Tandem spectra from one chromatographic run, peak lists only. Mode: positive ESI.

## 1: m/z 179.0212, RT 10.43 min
91.0534 ... 7,
101.0031 ... 100,
101.9528 ... 2,
102.0035 ... 4,
102.9992 ... 4,
111.9671 ... 3,
119.0493 ... 17,
120.0504 ... 3,
134.9590 ... 3,
162.9779 ... 4,
163.0374 ... 9,
177.0555 ... 3,
177.1714 ... 2

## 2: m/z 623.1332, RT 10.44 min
257.0452 ... 12,
275.0539 ... 11,
276.0572 ... 2,
287.0531 ... 5,
303.0341 ... 4,
315.0320 ... 2,
329.0108 ... 32,
330.0142 ... 5,
331.0143 ... 3,
347.0224 ... 2,
531.0738 ... 23,
532.0807 ... 6,
533.0810 ... 2,
549.0850 ... 5,
559.0690 ... 14,
560.0679 ... 5,
563.1003 ... 12,
564.1066 ... 4,
591.0954 ... 100,
592.0969 ... 35,
593.0977 ... 9,
609.1039 ... 5

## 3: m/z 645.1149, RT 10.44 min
326.0188 ... 49,
335.2129 ... 100,
613.0734 ... 26,
614.0779 ... 36,
625.1198 ... 14

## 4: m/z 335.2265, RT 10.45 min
79.0258 ... 5,
95.0847 ... 7,
97.1018 ... 5,
153.0890 ... 100,
179.9642 ... 12,
197.9742 ... 5,
205.1190 ... 60,
206.1207 ... 6,
215.9820 ... 9

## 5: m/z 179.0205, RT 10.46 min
84.9594 ... 6,
91.0526 ... 3,
101.0031 ... 100,
102.9996 ... 2,
111.9712 ... 2,
119.0489 ... 26,
120.0575 ... 3,
134.9565 ... 2,
139.9614 ... 4,
161.0854 ... 2,
162.9763 ... 4,
163.0393 ... 11,
163.0701 ... 3

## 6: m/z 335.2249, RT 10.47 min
93.0107 ... 5,
97.1018 ... 5,
145.0979 ... 5,
148.9629 ... 8,
152.9476 ... 6,
153.0880 ... 100,
154.0926 ... 16,
154.9850 ... 5,
155.1007 ... 11,
179.0410 ... 7,
179.0781 ... 5,
179.9627 ... 10,
196.9668 ... 6,
197.9800 ... 16,
205.1221 ... 59,
206.1231 ... 12,
212.9908 ... 6,
213.1301 ... 5,
215.9872 ... 8,
227.1742 ... 11,
232.9511 ... 7,
237.0249 ... 5,
256.9636 ... 6,
257.9754 ... 22,
259.9689 ... 7,
273.0827 ... 5,
323.7284 ... 5,
333.1247 ... 9,
333.2083 ... 13,
333.2395 ... 11,
333.3311 ... 9

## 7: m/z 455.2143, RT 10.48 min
137.0623 ... 7,
149.0583 ... 6,
153.0639 ... 4,
163.0411 ... 10,
171.0825 ... 5,
173.0793 ... 5,
189.0960 ... 5,
201.0146 ... 4,
203.1076 ... 100,
204.1098 ... 25,
205.0859 ... 19,
205.1222 ... 64,
206.0867 ... 6,
206.1267 ... 13,
217.0855 ... 6,
219.0937 ... 5,
221.1161 ... 70,
263.0951 ... 5,
282.2816 ... 35,
283.2855 ... 7,
315.0456 ... 5,
329.1079 ... 4,
341.1278 ... 5,
353.1296 ... 4,
369.1436 ... 5,
381.1320 ... 72,
382.1381 ... 22,
383.1412 ... 11,
387.1424 ... 36,
388.1504 ... 5,
399.1423 ... 40,
400.1497 ... 12,
409.2028 ... 11,
410.2058 ... 6,
437.1958 ... 28,
438.2032 ... 8

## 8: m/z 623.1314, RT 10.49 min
175.0763 ... 5,
221.0791 ... 2,
239.1064 ... 3,
257.0441 ... 15,
275.0547 ... 24,
281.0467 ... 3,
283.0999 ... 3,
289.0682 ... 2,
301.0619 ... 2,
303.0305 ... 6,
305.0805 ... 100,
306.0818 ... 29,
306.1178 ... 3,
307.0806 ... 2,
329.0085 ... 22,
329.0759 ... 3,
330.0109 ... 6,
339.1750 ... 3,
341.0804 ... 25,
341.1753 ... 2,
342.0762 ... 3,
347.0255 ... 3,
500.0352 ... 2,
531.0720 ... 23,
532.0848 ... 5,
549.0768 ... 3,
559.0690 ... 12,
560.0712 ... 5,
563.0976 ... 11,
564.1140 ... 4,
591.0929 ... 83,
591.1659 ... 3,
592.0955 ... 28,
593.0908 ... 6,
609.1110 ... 11,
623.1246 ... 36

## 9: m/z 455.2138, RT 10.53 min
69.0786 ... 6,
115.0382 ... 5,
119.0814 ... 6,
137.0594 ... 14,
140.0670 ... 5,
151.0402 ... 7,
163.0393 ... 17,
177.0547 ... 9,
193.0844 ... 6,
203.1090 ... 12,
205.0877 ... 11,
205.1237 ... 100,
206.1288 ... 12,
217.0858 ... 19,
218.1344 ... 6,
221.1187 ... 9,
223.0989 ... 38,
233.0822 ... 6,
235.0928 ... 8,
237.0746 ... 9,
263.0895 ... 10,
282.2784 ... 20,
283.2822 ... 7,
341.1326 ... 8,
353.1393 ... 8,
369.1345 ... 5,
381.1317 ... 63,
382.1358 ... 12,
387.1442 ... 62,
388.1483 ... 23,
399.1459 ... 39,
400.1442 ... 6,
409.2034 ... 26,
410.2128 ... 5,
427.2222 ... 5,
437.1941 ... 16

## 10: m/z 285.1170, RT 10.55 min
201.0560 ... 4,
229.0504 ... 100,
230.0527 ... 16

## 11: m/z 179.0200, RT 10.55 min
58.0677 ... 3,
100.9541 ... 3,
101.0030 ... 100,
102.0065 ... 5,
102.9998 ... 5,
119.0493 ... 20,
121.0995 ... 2,
136.0716 ... 3,
136.9730 ... 2,
147.0042 ... 5,
149.0558 ... 3,
151.0824 ... 5,
157.9821 ... 3,
159.0073 ... 2,
162.9717 ... 4,
163.0412 ... 10,
163.0762 ... 3,
177.0536 ... 5,
177.0877 ... 5,
177.1271 ... 3

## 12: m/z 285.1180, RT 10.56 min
201.0551 ... 3,
229.0509 ... 100,
230.0536 ... 16

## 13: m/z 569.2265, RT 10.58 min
229.0506 ... 81,
230.0533 ... 13,
285.1133 ... 100,
286.1160 ... 20,
287.1183 ... 2

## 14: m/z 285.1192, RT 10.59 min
201.0557 ... 2,
229.0520 ... 100,
230.0537 ... 12

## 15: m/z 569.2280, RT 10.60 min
229.0505 ... 75,
230.0531 ... 11,
285.1128 ... 100,
286.1159 ... 21,
287.1180 ... 2

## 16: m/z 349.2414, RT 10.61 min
229.0492 ... 4,
289.2132 ... 16,
307.0928 ... 100,
308.0984 ... 18,
309.1013 ... 4

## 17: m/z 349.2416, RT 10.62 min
135.1133 ... 3,
289.2129 ... 17,
307.0935 ... 100,
308.0952 ... 22,
347.2239 ... 5

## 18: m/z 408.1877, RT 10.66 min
352.1186 ... 100,
353.1205 ... 22,
354.1247 ... 4,
406.1990 ... 3

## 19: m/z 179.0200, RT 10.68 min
79.0189 ... 2,
91.0551 ... 4,
101.0034 ... 100,
102.0043 ... 3,
102.9970 ... 2,
107.0549 ... 2,
119.0493 ... 21,
137.0626 ... 2,
140.9662 ... 3,
157.9764 ... 2,
162.9744 ... 4,
163.0392 ... 7,
177.0540 ... 5

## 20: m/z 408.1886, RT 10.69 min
352.1179 ... 100,
353.1213 ... 22,
354.1252 ... 4,
406.2011 ... 22

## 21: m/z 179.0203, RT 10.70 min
84.9591 ... 2,
91.0585 ... 6,
100.1130 ... 2,
101.0034 ... 100,
103.0008 ... 5,
119.0490 ... 27,
134.9566 ... 2,
149.0556 ... 2,
158.0789 ... 3,
162.9720 ... 5,
163.0365 ... 7,
170.0949 ... 2,
177.0547 ... 4

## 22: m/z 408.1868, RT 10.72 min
199.0175 ... 4,
352.1168 ... 100,
353.1216 ... 23,
354.1226 ... 6,
406.2024 ... 34

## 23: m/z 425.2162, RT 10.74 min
109.1010 ... 5,
127.1119 ... 2,
135.1172 ... 6,
153.1277 ... 11,
171.0212 ... 3,
177.1640 ... 4,
199.0164 ... 100,
200.0190 ... 10,
201.0131 ... 26,
213.0310 ... 3,
267.0784 ... 8,
269.0753 ... 3,
321.1247 ... 14,
322.1267 ... 3,
323.1217 ... 3,
389.1862 ... 8,
390.1880 ... 2,
391.1841 ... 3,
406.2010 ... 4,
407.1980 ... 19,
408.1999 ... 5,
409.1945 ... 5

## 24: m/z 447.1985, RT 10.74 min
199.0144 ... 20,
201.0129 ... 25,
220.9976 ... 100,
222.0011 ... 12,
222.9960 ... 29,
249.1818 ... 58,
250.1852 ... 9

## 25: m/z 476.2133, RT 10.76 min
99.0804 ... 3,
119.0820 ... 2,
121.1014 ... 2,
139.1124 ... 2,
146.0813 ... 3,
151.1117 ... 2,
158.1338 ... 3,
175.1047 ... 3,
177.1599 ... 2,
183.0841 ... 5,
255.0854 ... 3,
299.2583 ... 3,
326.9968 ... 3,
332.9927 ... 3,
337.2701 ... 3,
352.1898 ... 3,
369.0666 ... 3,
377.0544 ... 7,
383.1372 ... 2,
386.1341 ... 100,
386.1910 ... 4,
387.1377 ... 16,
401.0614 ... 3,
404.1592 ... 3,
405.1526 ... 3,
405.3115 ... 3,
406.1501 ... 3,
441.0965 ... 6,
441.1301 ... 5,
443.1039 ... 17,
444.1736 ... 58,
445.1785 ... 10,
446.1781 ... 4,
459.1260 ... 3,
460.1252 ... 4,
461.1164 ... 39

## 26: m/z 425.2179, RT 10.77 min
109.1008 ... 4,
127.1117 ... 2,
135.1171 ... 6,
153.1273 ... 9,
171.0205 ... 3,
177.1640 ... 5,
199.0168 ... 100,
200.0194 ... 9,
201.0136 ... 25,
213.0317 ... 3,
267.0783 ... 10,
269.0751 ... 3,
321.1250 ... 16,
322.1282 ... 3,
323.1228 ... 5,
389.1872 ... 10,
390.1907 ... 3,
391.1841 ... 3,
406.2007 ... 5,
407.1986 ... 26,
408.2013 ... 7,
409.1956 ... 8

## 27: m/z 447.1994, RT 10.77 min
199.0159 ... 35,
201.0132 ... 32,
220.9978 ... 100,
222.0009 ... 11,
222.9944 ... 28,
249.1823 ... 59

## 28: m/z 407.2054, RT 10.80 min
109.1044 ... 2,
135.1170 ... 7,
153.1280 ... 4,
165.0184 ... 4,
179.1066 ... 4,
183.0313 ... 2,
191.1771 ... 2,
199.0161 ... 100,
199.0469 ... 4,
200.0181 ... 12,
201.0120 ... 25,
213.0300 ... 6,
241.0816 ... 2,
267.0703 ... 3,
269.0771 ... 3,
321.1217 ... 8,
352.1178 ... 29,
353.1193 ... 4,
354.1385 ... 3,
389.1845 ... 4,
391.1810 ... 2

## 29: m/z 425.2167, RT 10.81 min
107.0486 ... 2,
109.1015 ... 3,
135.1161 ... 5,
139.0387 ... 12,
153.1269 ... 9,
165.0187 ... 41,
166.0207 ... 4,
171.0207 ... 4,
177.1639 ... 5,
179.0339 ... 6,
183.0278 ... 7,
195.0281 ... 4,
199.0164 ... 100,
200.0191 ... 8,
201.0129 ... 29,
255.0658 ... 2,
267.0783 ... 11,
273.0742 ... 2,
301.0706 ... 86,
302.0741 ... 15,
321.1250 ... 16,
322.1284 ... 3,
323.1217 ... 4,
389.1863 ... 9,
390.1899 ... 3,
391.1863 ... 2,
406.1996 ... 7,
407.1980 ... 23,
408.2019 ... 5,
409.1949 ... 8

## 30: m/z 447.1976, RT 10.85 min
80.9504 ... 1,
105.0688 ... 1,
111.9868 ... 1,
162.9738 ... 1,
163.0865 ... 1,
168.1698 ... 1,
177.1440 ... 1,
178.9530 ... 1,
178.9822 ... 1,
220.9972 ... 9,
222.0021 ... 1,
222.9973 ... 2,
229.0532 ... 1,
237.1625 ... 1,
247.1742 ... 1,
249.1840 ... 4,
249.9774 ... 1,
257.0795 ... 2,
257.1118 ... 1,
265.2102 ... 1,
287.0708 ... 1,
290.0421 ... 1,
323.0485 ... 1,
323.0587 ... 1,
331.2182 ... 1,
334.3689 ... 1,
336.1342 ... 1,
351.1795 ... 1,
368.9787 ... 1,
370.0372 ... 1,
371.1642 ... 1,
375.1751 ... 1,
432.2183 ... 1,
445.2168 ... 1,
445.2937 ... 1,
447.1912 ... 100

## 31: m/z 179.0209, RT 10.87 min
91.0600 ... 3,
101.0026 ... 100,
102.9999 ... 5,
119.0502 ... 20,
120.0585 ... 2,
131.0040 ... 2,
142.0277 ... 3,
162.9723 ... 5,
163.0383 ... 7,
172.9576 ... 2,
177.0539 ... 6,
177.0856 ... 2

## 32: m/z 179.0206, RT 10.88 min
58.0656 ... 2,
84.9593 ... 2,
91.0534 ... 3,
101.0028 ... 100,
102.0088 ... 3,
103.0010 ... 3,
119.0499 ... 15,
121.0660 ... 2,
139.9600 ... 3,
150.9529 ... 2,
162.9809 ... 4,
163.0388 ... 12,
177.0549 ... 5

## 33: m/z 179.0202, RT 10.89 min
79.0197 ... 3,
101.0030 ... 100,
102.0052 ... 4,
103.0036 ... 3,
107.0841 ... 2,
118.9265 ... 2,
119.0492 ... 16,
120.0611 ... 4,
134.9518 ... 4,
140.9547 ... 2,
154.9930 ... 3,
161.0622 ... 4,
162.9751 ... 3,
163.0386 ... 6,
177.0566 ... 4,
177.1096 ... 3

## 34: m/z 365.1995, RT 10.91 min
149.0949 ... 5,
209.1949 ... 18,
219.1744 ... 8,
237.1791 ... 10,
246.9904 ... 6,
247.1661 ... 5,
255.1954 ... 27,
265.1808 ... 12,
272.2294 ... 100,
273.2346 ... 28,
285.1090 ... 6,
300.2247 ... 44,
301.2327 ... 16,
363.2264 ... 7,
363.2506 ... 10,
363.6901 ... 6

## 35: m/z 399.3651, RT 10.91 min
97.0287 ... 4,
197.0447 ... 2,
296.2946 ... 100,
297.2970 ... 24,
397.2195 ... 14,
399.3604 ... 3

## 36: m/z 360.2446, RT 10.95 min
69.0714 ... 2,
79.0179 ... 2,
121.0686 ... 2,
121.1001 ... 3,
135.1181 ... 3,
163.0738 ... 3,
163.1500 ... 2,
167.1043 ... 3,
191.0659 ... 6,
191.1784 ... 5,
195.1046 ... 3,
201.1642 ... 4,
209.1895 ... 28,
210.1878 ... 3,
219.1717 ... 4,
233.1905 ... 3,
237.1842 ... 24,
247.1671 ... 7,
251.1993 ... 4,
255.1955 ... 24,
256.1996 ... 6,
265.1065 ... 2,
265.1804 ... 24,
269.2095 ... 100,
270.2128 ... 20,
271.2198 ... 3,
272.2334 ... 4,
293.1765 ... 3,
297.2053 ... 55,
298.2096 ... 21,
298.9818 ... 3,
325.2110 ... 4,
341.1530 ... 3,
358.2579 ... 3,
358.3106 ... 3,
358.3214 ... 5

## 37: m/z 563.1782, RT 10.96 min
71.0833 ... 5,
74.0945 ... 5,
121.0686 ... 6,
122.9415 ... 5,
129.0731 ... 5,
136.9717 ... 9,
140.0686 ... 18,
185.1295 ... 6,
203.1050 ... 5,
222.0246 ... 6,
237.0461 ... 5,
240.0796 ... 6,
251.0691 ... 5,
267.1939 ... 5,
273.1055 ... 5,
281.2500 ... 5,
287.0469 ... 5,
291.1434 ... 5,
293.0777 ... 100,
294.0802 ... 19,
344.8567 ... 5,
352.0964 ... 6,
379.0817 ... 5,
386.4672 ... 5,
441.1785 ... 6,
448.2715 ... 5,
451.4843 ... 5,
455.1241 ... 5,
476.1413 ... 5,
479.1368 ... 6,
485.1985 ... 5,
487.2314 ... 8,
498.4980 ... 5,
504.1620 ... 5,
508.9814 ... 7,
532.1162 ... 5

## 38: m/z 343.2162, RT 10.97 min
95.0849 ... 5,
109.0973 ... 7,
112.0857 ... 6,
115.0408 ... 6,
125.1377 ... 7,
135.1157 ... 8,
136.9706 ... 9,
149.1375 ... 8,
163.0752 ... 17,
191.1072 ... 8,
191.1771 ... 7,
201.0901 ... 6,
201.1665 ... 6,
209.1875 ... 41,
237.1859 ... 22,
238.1873 ... 7,
247.2036 ... 16,
248.1719 ... 10,
255.1960 ... 40,
256.1968 ... 10,
257.1549 ... 7,
261.1805 ... 8,
265.2139 ... 22,
269.2082 ... 100,
270.2162 ... 6,
283.1702 ... 6,
284.1000 ... 6,
285.1006 ... 32,
290.0733 ... 7,
297.2071 ... 24,
299.0038 ... 5,
303.1445 ... 7,
309.2055 ... 6,
326.2653 ... 6,
341.1573 ... 23,
341.2617 ... 8

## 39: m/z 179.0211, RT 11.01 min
83.1163 ... 2,
91.0552 ... 6,
101.0029 ... 100,
101.0243 ... 3,
102.0081 ... 3,
103.0001 ... 8,
119.0491 ... 16,
139.9634 ... 3,
163.0401 ... 9,
177.0259 ... 2,
177.0559 ... 7

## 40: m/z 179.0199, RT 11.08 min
84.9612 ... 2,
91.0540 ... 7,
101.0031 ... 100,
102.0047 ... 5,
102.9995 ... 6,
119.0506 ... 21,
120.0529 ... 4,
133.0510 ... 2,
133.0995 ... 3,
150.0160 ... 2,
150.0256 ... 3,
157.9774 ... 2,
159.9721 ... 2,
161.0563 ... 2,
162.9734 ... 5,
163.0387 ... 9,
176.9706 ... 2,
177.0521 ... 5,
177.1244 ... 3

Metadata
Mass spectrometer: Maxis II HD Bruker q-TOF
Method: filtering window 5 Da
Material: NIH natural products library plate 15
Data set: Filtering window from 0.5 to 10 Da - NIH natural products plate 15
Repository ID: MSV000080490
